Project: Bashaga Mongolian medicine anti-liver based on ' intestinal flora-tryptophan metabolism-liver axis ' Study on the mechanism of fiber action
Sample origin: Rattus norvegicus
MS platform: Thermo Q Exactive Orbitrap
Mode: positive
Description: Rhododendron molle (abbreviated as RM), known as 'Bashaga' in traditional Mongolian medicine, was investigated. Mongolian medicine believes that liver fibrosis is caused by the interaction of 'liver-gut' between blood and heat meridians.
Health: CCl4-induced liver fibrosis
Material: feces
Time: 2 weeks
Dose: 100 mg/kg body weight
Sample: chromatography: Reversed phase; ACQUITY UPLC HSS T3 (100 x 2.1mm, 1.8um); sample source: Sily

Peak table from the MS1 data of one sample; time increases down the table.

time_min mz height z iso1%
9.84 315.2681 1.5e6 - -
9.84 118.0654 1.5e6 - -
9.84 275.2368 1.5e6 - -
9.84 193.1587 1.5e6 - -
9.84 135.1169 1.4e6 - -
9.84 109.1016 1.4e6 - -
9.84 285.2212 1.4e6 - -
9.84 145.1012 1.3e6 - -
9.84 205.1950 1.3e6 - -
9.84 119.0858 1.3e6 - -
9.84 121.1014 1.2e6 - -
9.84 235.2056 1.2e6 - -
9.84 336.2740 1.1e6 - -
9.84 271.2053 1.0e6 - -
9.84 231.1743 1.0e6 - -
9.84 259.2055 9.9e5 - -
9.84 123.1170 9.6e5 - -
9.84 234.1982 9.3e5 - -
9.84 737.4998 9.2e5 1 48
9.84 261.2211 9.1e5 - -
9.84 661.4643 8.8e5 - -
9.84 313.2523 8.7e5 - -
9.84 273.2211 8.7e5 - -
9.84 341.2296 8.6e5 - -
9.84 173.1326 8.4e5 - -
9.84 255.2105 7.5e5 - -
9.84 231.2107 7.4e5 - -
9.84 111.0808 7.2e5 - -
9.84 693.4921 7.1e5 1 53
9.84 107.0859 7.0e5 - -
9.84 319.2476 6.9e5 - -
9.84 131.0856 6.6e5 - -
9.84 243.2107 6.5e5 - -
9.84 283.2417 6.1e5 - -
9.84 471.3101 5.5e5 - -
9.84 311.2727 5.4e5 - -
9.84 241.1950 5.2e5 - -
9.84 338.3051 4.9e5 - -
9.84 629.4382 4.6e5 - -
9.84 758.5678 4.4e5 - -
9.84 137.1325 4.2e5 - -
9.84 287.2366 4.2e5 - -
9.84 543.3670 4.0e5 - -
9.84 782.5679 3.9e5 - -
9.84 369.3149 3.9e5 - -
9.84 368.4248 3.8e5 - -
9.84 269.2263 3.7e5 - -
9.84 179.1795 3.7e5 - -
9.84 558.3845 3.6e5 - -
9.84 775.4362 3.5e5 - -
9.84 259.2419 3.0e5 - -
9.84 132.0808 2.7e5 - -
9.84 515.3712 2.7e5 - -
9.88 229.1949 2.5e6 - -
9.88 501.3554 1.8e6 1 35
9.88 133.1012 1.8e6 - -
9.88 257.1897 1.1e6 - -
9.88 257.2262 1.0e6 - -
9.88 243.1743 1.0e6 - -
9.88 340.2845 9.5e5 - -
9.88 318.6947 7.9e5 - -
9.88 403.3568 7.5e5 - -
9.88 631.4540 7.0e5 - -
9.88 139.1118 5.8e5 - -
9.88 105.0703 3.9e5 - -
9.88 165.1275 3.9e5 - -
9.88 165.1638 3.6e5 - -
9.88 485.3233 3.6e5 - -
9.88 223.1693 3.6e5 - -
9.88 285.2575 3.4e5 - -
9.88 500.3433 3.2e5 - -
9.91 317.2684 2.1e6 - -
9.91 406.3315 1.7e6 - -
9.91 397.3099 1.0e6 - -
9.91 373.3099 1.0e6 1 27
9.91 525.3396 8.8e5 - -
9.91 461.3625 6.0e5 - -
9.91 370.3548 5.6e5 - -
9.91 391.2840 4.6e5 - -
9.91 464.3731 4.5e5 - -
9.91 388.2222 4.3e5 2 47
9.91 523.3714 4.0e5 - -
9.91 569.8749 2.6e5 - -
9.91 545.8862 2.1e5 - -
9.95 481.3652 2.5e6 - -
9.95 409.3826 2.4e6 1 30
9.95 451.3179 2.0e6 - -
9.95 490.3614 1.6e6 - -
9.95 649.4480 1.1e6 - -
9.95 419.3518 1.0e6 1 40
9.95 468.3784 6.7e5 - -
9.95 110.5218 4.7e5 - -
9.95 201.2351 3.7e5 - -
9.95 130.1640 3.6e5 - -
9.95 702.4990 3.4e5 - -
9.95 151.1481 2.6e5 - -
9.95 691.4736 2.6e5 - -
9.95 443.3342 2.1e5 - -
9.98 391.3204 2.4e6 1 28
9.98 280.2633 2.3e6 - -
